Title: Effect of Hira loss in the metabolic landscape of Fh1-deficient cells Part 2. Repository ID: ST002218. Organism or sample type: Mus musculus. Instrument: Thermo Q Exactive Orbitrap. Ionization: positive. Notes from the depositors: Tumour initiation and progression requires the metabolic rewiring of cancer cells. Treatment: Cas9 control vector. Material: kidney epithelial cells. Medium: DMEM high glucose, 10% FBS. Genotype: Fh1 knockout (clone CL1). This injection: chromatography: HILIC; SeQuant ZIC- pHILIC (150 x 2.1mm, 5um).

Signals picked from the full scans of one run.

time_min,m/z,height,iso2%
0.54,88.076,6.1e5,-
0.54,98.984,5.8e5,-
0.71,114.091,1.2e6,-
0.75,144.982,4.1e5,-
0.77,656.252,1.7e5,-
0.79,88.076,5.8e5,-
0.79,146.980,2.0e5,-
0.81,98.984,5.9e5,-
0.81,461.139,1.5e5,-
0.85,427.154,1.4e5,-
0.87,136.062,2.7e5,-
0.96,114.091,1.1e6,-
1.00,136.062,2.7e5,-
1.07,446.168,2.2e5,-
1.07,275.103,1.5e5,-
1.09,88.076,5.5e5,-
1.15,838.556,8.2e5,-
1.15,627.534,4.9e5,-
1.15,810.526,4.4e5,-
1.15,625.519,2.4e5,-
1.17,812.545,1.4e6,-
1.17,760.510,1.1e6,-
1.17,878.572,9.9e5,-
1.17,876.556,8.9e5,-
1.17,84.507,8.1e5,-
1.17,880.587,7.6e5,-
1.17,814.556,6.5e5,-
1.17,836.545,5.7e5,-
1.17,887.563,5.1e5,-
1.17,840.570,5.0e5,-
1.17,885.548,3.7e5,-
1.17,339.289,3.4e5,-
1.19,763.993,1.3e6,-
1.19,854.571,1.1e6,-
1.19,689.454,8.3e5,-
1.19,799.519,6.1e5,-
1.19,475.296,6.0e5,-
1.19,700.527,5.9e5,-
1.19,744.510,5.8e5,-
1.19,738.541,5.7e5,-
